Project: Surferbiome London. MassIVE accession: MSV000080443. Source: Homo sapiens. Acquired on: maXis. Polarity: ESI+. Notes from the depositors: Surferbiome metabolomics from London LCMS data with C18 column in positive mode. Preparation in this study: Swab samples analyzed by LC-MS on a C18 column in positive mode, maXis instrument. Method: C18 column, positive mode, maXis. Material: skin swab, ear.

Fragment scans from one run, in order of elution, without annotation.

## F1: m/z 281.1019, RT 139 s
  281.098(100)
  263.090(81)
  268.067(63)
  98.973(52)
  187.075(52)
  205.082(46)
  265.151(46)
  235.093(44)
  153.091(43)
  222.085(39)
  221.081(39)
  263.238(39)
  163.037(39)
  205.120(39)
  231.031(39)
  154.064(38)
  262.138(36)
  189.024(36)
  249.082(35)
  99.045(34)
  177.002(34)
  191.064(33)

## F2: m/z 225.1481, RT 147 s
  225.149(100)
  181.050(78)
  207.138(74)
  155.069(65)
  143.110(50)
  209.078(50)
  207.098(44)
  129.088(42)
  149.091(40)
  209.117(40)
  209.155(40)
  165.088(37)
  147.115(37)
  95.084(36)
  123.079(35)
  208.136(34)
  120.082(33)
  147.083(33)
  133.103(32)
  109.062(31)
  151.109(31)
  155.115(31)

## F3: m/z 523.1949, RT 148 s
  337.106(100)
  338.106(28)
  283.150(14)
  199.094(12)
  209.156(11)
  209.074(10)
  145.048(10)
  281.140(9)
  279.115(9)
  307.108(8)
  265.103(7)
  191.141(7)
  269.134(6)
  284.152(6)
  227.166(6)
  339.175(6)
  267.155(6)
  103.036(5)
  166.091(5)
  261.112(5)
  336.183(5)
  163.056(5)

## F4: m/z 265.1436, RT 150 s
  265.140(100)
  249.113(30)
  95.086(26)
  167.102(24)
  229.107(19)
  249.150(19)
  211.109(18)
  231.116(17)
  107.084(17)
  249.066(16)
  111.041(15)
  171.081(15)
  235.131(15)
  161.098(15)
  189.093(14)
  193.086(14)
  229.146(13)
  211.159(11)
  180.048(11)
  85.063(11)
  157.064(11)
  213.124(11)

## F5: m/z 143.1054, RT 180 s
  143.105(100)
  97.096(31)
  125.094(25)
  96.085(22)
  83.083(19)
  123.992(15)
  81.079(14)
  120.978(13)
  105.074(13)
  126.097(12)
  107.088(10)

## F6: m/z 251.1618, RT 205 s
  251.162(100)
  119.088(13)
  209.110(12)
  107.083(11)
  113.055(11)
  215.105(10)
  235.129(9)
  169.087(9)
  189.199(8)
  175.110(8)
  191.101(8)
  191.065(8)
  208.085(8)
  85.064(8)
  117.100(8)
  120.081(8)
  172.118(8)
  125.099(7)
  181.066(7)
  95.080(7)
  223.094(7)
  233.199(7)

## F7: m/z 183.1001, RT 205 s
  183.100(100)
  165.086(34)
  95.046(32)
  158.047(24)
  168.950(23)
  85.061(22)
  164.073(22)
  141.057(21)
  121.099(20)
  137.098(20)
  143.030(20)
  123.081(20)
  137.131(20)
  157.149(20)
  147.116(20)
  96.095(19)
  162.104(19)
  95.083(19)
  120.967(18)
  121.068(18)
  125.063(18)
  125.095(18)

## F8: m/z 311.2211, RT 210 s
  149.131(100)
  93.066(83)
  167.144(83)
  133.099(77)
  125.093(73)
  165.124(72)
  275.200(69)
  145.105(68)
  293.209(67)
  109.098(66)
  207.139(58)
  181.119(56)
  177.125(56)
  293.136(56)
  107.085(55)
  225.109(54)
  143.105(53)
  233.188(53)
  119.086(52)
  155.107(51)
  109.062(51)
  295.192(50)

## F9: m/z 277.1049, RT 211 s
  277.105(100)
  238.109(10)
  241.147(8)
  233.179(8)
  259.152(7)
  232.168(7)
  93.065(6)
  175.081(6)
  169.098(6)
  223.172(5)
  175.048(5)
  215.120(5)
  239.132(5)
  257.244(5)
  96.089(5)
  109.067(5)
  257.191(5)
  188.068(5)
  218.069(5)
  241.882(5)
  138.130(5)
  141.092(5)

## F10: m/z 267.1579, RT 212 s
  267.156(100)
  231.133(18)
  249.150(18)
  209.117(17)
  207.138(11)
  187.151(10)
  109.064(10)
  139.074(9)
  125.064(9)
  262.150(9)
  89.120(8)
  161.128(8)
  167.102(8)
  215.146(8)
  127.078(8)
  167.064(8)
  190.096(8)
  232.138(7)
  239.162(7)
  254.079(7)
  155.011(7)
  157.109(7)

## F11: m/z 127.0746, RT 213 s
  127.074(100)
  83.047(39)
  109.062(33)
  84.050(12)
  110.009(11)
  121.962(10)
  97.025(9)
  115.121(1)

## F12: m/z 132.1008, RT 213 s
  132.100(100)
  86.097(22)
  113.966(11)
  115.091(10)
  105.070(9)
  87.099(9)
  84.965(9)
  111.018(6)

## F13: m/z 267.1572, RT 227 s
  267.158(100)
  183.102(23)
  209.113(22)
  231.138(19)
  233.150(17)
  251.166(15)
  249.114(14)
  203.139(14)
  249.149(13)
  165.092(11)
  139.108(9)
  158.105(8)
  223.090(8)
  149.134(8)
  201.116(8)
  198.833(8)
  135.112(8)
  149.054(8)
  119.085(7)
  258.186(7)
  125.090(7)
  85.026(7)

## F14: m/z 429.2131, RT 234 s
  427.195(100)
  429.211(81)
  411.204(61)
  149.094(44)
  377.233(43)
  395.203(43)
  139.073(41)
  253.105(38)
  413.258(33)
  375.264(32)
  395.243(32)
  143.105(31)
  151.113(30)
  123.076(28)
  177.055(28)
  171.101(27)
  225.113(26)
  183.102(26)
  121.061(26)
  123.043(25)
  379.257(25)
  127.074(25)

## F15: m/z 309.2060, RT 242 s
  291.196(100)
  293.209(92)
  227.167(67)
  135.079(67)
  251.164(65)
  189.125(63)
  127.075(60)
  165.091(58)
  142.095(52)
  171.097(51)
  109.097(48)
  181.120(48)
  147.081(45)
  159.117(44)
  291.160(44)
  209.157(42)
  223.090(42)
  257.154(41)
  95.082(41)
  99.078(41)
  307.188(41)
  275.193(40)

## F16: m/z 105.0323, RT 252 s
  105.033(100)
  105.109(8)
  105.135(2)
  104.042(2)

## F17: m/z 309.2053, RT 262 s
  309.201(100)
  125.099(80)
  293.177(75)
  275.204(68)
  291.193(62)
  292.170(59)
  293.213(59)
  121.102(53)
  211.174(53)
  151.108(50)
  155.106(48)
  233.190(48)
  119.083(47)
  292.188(42)
  307.188(39)
  136.107(38)
  203.108(35)
  140.105(35)
  221.111(34)
  97.064(34)
  206.128(33)
  279.124(33)

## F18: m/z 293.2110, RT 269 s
  293.215(100)
  99.042(43)
  209.120(43)
  165.124(37)
  193.123(33)
  135.120(27)
  111.043(26)
  275.202(25)
  109.063(25)
  122.062(24)
  161.088(24)
  127.074(23)
  275.161(23)
  107.051(22)
  151.150(22)
  259.204(22)
  211.135(21)
  119.083(21)
  145.094(21)
  221.111(21)
  268.183(21)
  97.072(21)

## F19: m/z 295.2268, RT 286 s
  295.225(100)
  277.218(91)
  157.098(76)
  95.085(68)
  125.095(67)
  209.117(67)
  177.166(66)
  163.111(64)
  147.112(61)
  107.083(61)
  278.216(54)
  137.095(50)
  279.229(50)
  185.127(49)
  141.097(47)
  105.069(46)
  135.117(46)
  193.170(46)
  149.133(45)
  172.114(45)
  221.088(44)
  99.076(43)

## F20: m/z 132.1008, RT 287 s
  132.101(100)
  86.095(54)
  114.118(12)
  105.066(9)
  86.880(7)
  113.957(3)

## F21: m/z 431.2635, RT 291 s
  413.256(100)
  227.129(93)
  245.138(79)
  125.097(54)
  414.252(50)
  415.236(48)
  395.283(38)
  179.113(30)
  155.108(30)
  118.084(27)
  119.082(27)
  187.132(26)
  228.130(26)
  399.233(24)
  376.254(24)
  243.161(22)
  411.272(22)
  161.104(22)
  241.140(21)
  189.115(21)
  261.106(21)
  264.174(21)

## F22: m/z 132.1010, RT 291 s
  132.102(100)
  86.094(49)
  114.095(8)
  105.072(7)
  115.065(6)

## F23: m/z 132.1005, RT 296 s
  132.101(100)
  86.095(70)
  118.031(20)
  87.095(16)
  113.961(16)
  79.010(2)

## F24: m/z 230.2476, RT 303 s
  230.249(100)
  211.165(13)
  129.056(7)
  179.081(7)
  219.085(7)
  187.126(7)
  149.062(7)
  228.277(6)
  119.088(6)
  157.104(6)
  103.071(6)
  104.850(6)
  218.924(6)
  105.035(6)
  109.100(6)
  154.815(6)
  213.261(6)
  121.103(6)
  212.130(6)
  213.113(6)
  110.124(6)
  205.065(6)

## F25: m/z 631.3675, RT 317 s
  227.127(100)
  181.120(73)
  595.348(56)
  387.241(53)
  613.359(47)
  171.100(44)
  453.248(36)
  369.226(36)
  425.254(35)
  629.364(34)
  209.117(33)
  471.268(31)
  245.137(31)
  123.116(30)
  283.148(30)
  443.262(25)
  335.220(25)
  123.082(24)
  426.263(23)
  614.356(23)
  177.089(23)
  628.355(23)

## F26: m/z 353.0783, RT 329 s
  353.078(100)
  351.211(26)
  317.212(18)
  122.063(16)
  191.109(15)
  260.944(14)
  279.176(13)
  110.922(13)
  141.085(13)
  183.107(13)
  141.050(12)
  273.193(12)
  311.080(12)
  337.240(12)
  271.075(12)
  99.042(12)
  291.235(12)
  143.085(12)
  137.142(12)
  111.052(12)
  233.127(12)
  233.187(12)

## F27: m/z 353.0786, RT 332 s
  353.079(100)
  351.203(26)
  237.113(24)
  331.132(23)
  344.692(23)
  195.124(22)
  213.116(21)
  185.046(21)
  94.869(20)
  317.219(20)
  335.213(20)
  152.075(20)
  87.045(19)
  193.162(19)
  313.145(19)
  116.883(19)
  339.230(19)
  351.129(19)
  97.064(19)
  155.110(19)
  277.216(19)
  337.241(19)

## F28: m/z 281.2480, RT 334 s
  281.250(100)
  263.237(61)
  97.100(58)
  125.130(49)
  135.114(49)
  109.099(48)
  179.182(46)
  151.109(42)
  193.159(41)
  252.270(40)
  83.085(36)
  119.082(34)
  161.128(34)
  127.074(34)
  141.090(34)
  193.192(32)
  111.115(30)
  264.237(29)
  245.229(28)
  169.126(28)
  147.114(27)
  149.133(26)

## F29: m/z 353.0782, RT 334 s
  353.077(100)
  241.159(57)
  261.223(47)
  351.214(47)
  315.185(44)
  193.118(43)
  264.162(43)
  218.124(41)
  319.227(41)
  273.101(40)
  123.082(39)
  185.141(39)
  274.150(39)
  312.038(39)
  131.081(38)
  149.128(37)
  184.069(37)
  151.108(37)
  133.100(35)
  151.034(35)
  157.097(35)
  87.043(34)

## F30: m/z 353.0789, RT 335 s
  353.082(100)
  165.130(65)
  351.213(62)
  301.217(52)
  223.180(41)
  281.149(40)
  317.260(40)
  335.258(40)
  145.097(38)
  235.149(38)
  161.096(36)
  93.069(35)
  263.241(35)
  317.317(34)
  319.230(34)
  344.094(34)
  351.121(34)
  95.046(33)
  259.062(33)
  123.074(33)
  261.232(33)
  135.085(32)

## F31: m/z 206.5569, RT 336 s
  204.055(100)
  197.012(83)
  195.054(82)
  105.033(77)
  190.064(53)
  189.114(52)
  149.052(48)
  160.989(43)
  134.988(38)
  135.117(38)
  147.112(35)
  106.034(34)
  148.091(33)
  180.003(33)
  129.126(32)
  158.976(31)
  191.164(31)
  149.091(30)
  163.146(30)
  171.109(30)
  150.125(28)
  179.004(28)

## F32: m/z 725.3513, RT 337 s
  411.237(100)
  412.240(26)
  337.106(25)
  227.128(12)
  413.242(10)
  723.399(9)
  338.105(7)
  93.070(5)
  463.272(5)
  689.423(5)
  139.075(5)
  722.404(5)
  551.314(5)
  711.445(5)
  407.244(4)
  165.124(4)
  403.259(4)
  415.235(4)
  129.070(4)
  161.129(4)
  467.266(4)
  407.203(4)

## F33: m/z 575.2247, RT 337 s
  337.105(100)
  261.109(33)
  227.128(28)
  338.109(23)
  555.323(18)
  125.097(12)
  262.110(11)
  373.220(11)
  171.103(11)
  557.334(10)
  95.084(10)
  175.115(9)
  573.358(9)
  245.138(9)
  537.335(9)
  543.317(8)
  538.340(8)
  555.353(8)
  521.342(7)
  127.112(7)
  369.229(7)
  401.225(7)

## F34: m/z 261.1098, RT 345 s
  261.111(100)
  217.144(11)
  227.161(11)
  225.193(9)
  171.138(8)
  207.999(8)
  218.149(8)
  232.138(8)
  243.157(7)
  135.128(7)
  163.108(7)
  236.110(7)
  79.010(7)
  245.171(7)
  124.107(7)
  209.148(6)
  182.849(6)
  123.077(6)
  225.150(6)
  244.122(6)
  159.114(6)
  243.182(6)

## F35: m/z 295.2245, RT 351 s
  295.222(100)
  293.206(46)
  279.227(42)
  251.205(33)
  95.085(29)
  165.122(26)
  277.217(26)
  164.145(22)
  274.176(20)
  223.132(20)
  93.035(20)
  169.115(20)
  191.142(20)
  93.071(20)
  135.126(20)
  237.217(20)
  147.118(19)
  279.195(19)
  149.135(19)
  175.105(19)
  133.100(18)
  148.112(18)

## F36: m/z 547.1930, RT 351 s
  337.104(100)
  338.108(28)
  233.078(25)
  261.110(18)
  529.310(15)
  545.346(13)
  493.359(10)
  185.130(10)
  545.268(9)
  527.319(8)
  337.235(8)
  151.073(8)
  544.332(8)
  241.137(8)
  213.113(7)
  245.141(7)
  399.697(7)
  431.301(7)
  510.349(7)
  155.043(7)
  183.115(7)
  260.234(7)

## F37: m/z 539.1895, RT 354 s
  539.189(100)
  98.983(10)
  123.116(10)
  227.129(10)
  537.336(9)
  331.152(9)
  337.102(9)
  523.349(8)
  135.080(8)
  489.325(8)
  521.339(8)
  271.222(7)
  217.103(7)
  245.140(7)
  331.176(7)
  205.157(7)
  89.061(7)
  522.328(6)
  225.119(6)
  537.381(6)
  107.087(6)
  229.146(6)

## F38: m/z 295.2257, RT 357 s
  295.225(100)
  278.220(62)
  277.217(53)
  293.211(52)
  249.217(41)
  101.024(34)
  237.226(31)
  181.127(31)
  135.118(29)
  159.008(28)
  231.216(28)
  149.094(25)
  177.166(25)
  145.104(24)
  247.153(24)
  123.119(24)
  138.130(24)
  181.093(24)
  173.125(23)
  231.094(23)
  256.242(23)
  95.083(22)

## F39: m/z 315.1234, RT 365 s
  149.060(100)
  105.033(13)
  150.063(11)
  279.235(5)
  169.123(3)
  106.033(2)
  125.139(2)
  121.097(2)
  313.209(2)
  280.238(2)
  149.092(2)
  135.113(2)
  123.113(2)
  99.078(2)
  245.223(1)
  109.100(1)
  122.979(1)
  119.085(1)
  218.142(1)
  281.109(1)
  106.085(1)
  237.219(1)

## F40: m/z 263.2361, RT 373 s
  263.238(100)
  245.226(28)
  95.086(27)
  123.077(18)
  123.115(18)
  165.160(17)
  147.117(14)
  120.037(14)
  91.053(13)
  155.139(13)
  93.065(12)
  117.994(12)
  242.071(12)
  133.101(12)
  96.085(12)
  163.146(12)
  187.145(12)
  123.141(11)
  235.134(11)
  109.102(11)
  205.959(11)
  201.214(11)

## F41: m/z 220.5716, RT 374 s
  163.075(100)
  197.018(33)
  106.038(24)
  183.139(24)
  127.114(24)
  215.017(23)
  165.163(21)
  91.051(20)
  160.992(20)
  105.030(20)
  212.982(19)
  162.154(18)
  198.043(18)
  179.007(16)

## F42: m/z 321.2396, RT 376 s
  321.240(100)
  319.222(14)
  153.128(9)
  282.253(7)
  145.068(6)
  289.188(6)
  139.111(5)
  95.086(5)
  277.222(5)
  167.113(5)
  149.058(5)
  208.136(5)
  319.288(5)
  197.021(5)
  275.244(5)
  179.148(5)
  111.115(4)
  267.139(4)
  141.066(4)
  149.094(4)
  304.233(4)
  107.045(4)

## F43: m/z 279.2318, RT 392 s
  279.229(100)
  95.084(41)
  93.069(35)
  261.225(33)
  135.119(33)
  123.114(33)
  243.205(30)
  109.098(26)
  233.234(26)
  149.025(26)
  208.225(24)
  166.053(22)
  221.218(19)
  121.100(19)
  165.130(17)
  223.105(17)
  151.113(17)
  91.057(17)
  127.034(17)
  154.128(17)
  218.109(16)
  138.100(16)

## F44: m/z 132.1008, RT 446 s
  86.095(100)
  132.101(75)
  111.022(17)
  97.005(15)
  100.010(14)
  88.074(13)
  113.964(11)
  115.070(11)
  126.920(7)
  100.068(6)

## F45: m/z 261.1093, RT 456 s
  261.109(100)
  227.175(10)
  211.109(10)
  123.112(9)
  117.072(8)
  244.122(7)
  245.219(7)
  137.095(7)
  108.089(7)
  224.229(7)
  185.116(7)
  245.132(7)
  217.192(6)
  201.116(6)
  209.155(6)
  219.079(5)
  131.087(4)
  240.128(4)
  242.101(3)
  243.122(3)
  239.919(1)

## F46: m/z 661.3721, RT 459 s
  337.106(100)
  347.256(18)
  338.107(11)
  348.260(8)
  658.515(8)
  659.515(6)
  339.105(5)
  133.084(4)
  118.086(3)
  275.131(3)
  453.369(3)
  641.486(3)
  237.220(3)
  396.220(3)
  611.431(3)
  349.257(3)
  115.074(3)
  335.709(3)
  365.138(3)
  386.796(3)
  657.541(3)
  171.112(2)

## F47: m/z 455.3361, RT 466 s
  455.335(100)
  95.083(11)
  123.115(10)
  231.179(9)
  435.320(8)
  437.341(8)
  199.139(7)
  437.303(7)
  439.360(7)
  248.160(7)
  201.104(7)
  205.161(7)
  210.117(7)
  441.328(7)
  149.130(7)
  340.213(7)
  257.233(6)
  430.397(6)
  279.263(6)
  155.103(6)
  132.104(6)
  154.121(6)

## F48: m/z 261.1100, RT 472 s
  261.110(100)
  181.098(14)
  115.926(13)
  216.779(10)
  227.129(10)
  191.802(10)
  143.102(9)
  167.110(9)
  97.062(9)
  87.947(9)
  149.130(8)
  182.116(8)
  209.148(8)
  149.094(8)
  243.098(7)
  107.087(7)
  159.114(6)
  251.078(5)
  258.925(2)
  229.207(1)

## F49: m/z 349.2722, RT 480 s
  349.273(100)
  151.097(42)
  333.302(30)
  347.251(17)
  177.166(14)
  334.341(14)
  335.698(14)
  152.099(14)
  189.062(14)
  334.303(14)
  225.177(13)
  347.106(12)
  85.099(12)
  157.119(12)
  113.097(12)
  206.142(12)
  252.264(12)
  179.140(11)
  89.061(11)
  209.190(11)
  141.087(11)
  183.215(11)

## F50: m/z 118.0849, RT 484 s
  118.087(100)
  90.565(27)
  98.055(15)
  100.450(11)

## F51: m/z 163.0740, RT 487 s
  163.075(100)
  105.034(76)
  104.056(23)
  147.824(18)

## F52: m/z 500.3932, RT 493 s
  465.358(100)
  209.117(52)
  167.103(32)
  483.360(26)
  466.362(21)
  209.147(20)
  481.366(17)
  210.119(16)
  498.319(15)
  105.066(15)
  99.048(14)
  117.072(14)
  137.055(14)
  457.318(13)
  331.248(13)
  150.090(13)
  132.093(13)
  229.140(13)
  381.315(13)
  129.063(13)
  227.128(12)
  367.335(12)

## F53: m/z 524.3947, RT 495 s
  509.407(100)
  524.397(90)
  75.045(63)
  199.128(40)
  89.061(36)
  407.370(35)
  272.704(34)
  173.083(32)
  161.129(31)
  134.109(30)
  387.254(30)
  510.400(30)
  81.070(30)
  113.131(30)
  219.062(30)
  239.120(30)
  272.196(30)
  125.094(29)
  175.153(29)
  501.323(29)
  513.796(29)
  110.074(29)

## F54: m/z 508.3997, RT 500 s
  508.401(100)
  355.275(56)
  235.131(56)
  506.340(51)
  471.415(51)
  263.274(41)
  124.903(40)
  139.127(40)
  133.107(39)
  133.091(37)
  321.277(37)
  443.347(37)
  127.106(36)
  143.104(36)
  347.273(36)
  125.099(36)
  279.275(36)
  86.098(35)
  179.105(35)
  455.827(35)
  340.248(34)
  379.245(33)

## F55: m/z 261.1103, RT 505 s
  261.110(100)
  217.775(11)
  202.132(9)
  215.248(9)
  87.052(9)
  175.000(8)
  123.075(8)
  176.106(7)
  225.142(7)
  119.083(7)
  197.183(7)
  183.142(6)
  209.127(6)
  121.028(5)
  131.042(1)

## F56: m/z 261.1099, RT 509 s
  261.111(100)
  188.226(13)
  151.940(11)
  242.847(10)
  228.172(10)
  228.199(10)
  201.130(9)
  179.180(8)
  195.059(8)
  227.160(7)
  256.971(7)
  127.108(7)
  207.100(7)
  207.174(6)
  175.095(5)
  83.085(5)
  217.799(5)
  232.150(5)
  160.871(3)
  209.979(2)

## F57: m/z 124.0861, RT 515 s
  124.085(100)
  80.113(6)
  119.963(3)
  104.141(1)

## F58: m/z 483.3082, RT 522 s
  483.309(100)
  465.371(25)
  466.372(18)
  143.087(16)
  89.059(15)
  117.089(13)
  215.070(13)
  212.110(13)
  337.105(13)
  189.125(13)
  437.358(13)
  98.097(12)
  119.091(12)
  125.061(12)
  367.168(12)
  178.165(11)
  165.127(11)
  231.203(10)
  337.157(10)
  445.407(10)
  177.111(9)
  158.961(9)

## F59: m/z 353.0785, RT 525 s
  351.213(100)
  353.076(31)
  351.172(30)
  235.240(26)
  152.101(22)
  242.132(22)
  193.198(21)
  243.095(20)
  216.952(20)
  319.193(20)
  195.137(19)
  301.220(19)
  177.984(18)
  294.175(18)
  334.170(18)
  212.168(17)
  97.099(17)
  271.176(17)
  154.921(16)
  209.222(16)
  311.217(16)
  289.175(16)

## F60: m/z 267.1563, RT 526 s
  267.158(100)
  113.093(15)
  211.043(14)
  127.072(14)
  211.078(13)
  249.148(12)
  185.044(12)
  141.087(11)
  216.925(10)
  251.185(10)
  125.057(9)
  173.094(9)
  265.174(9)
  251.964(8)
  99.042(5)
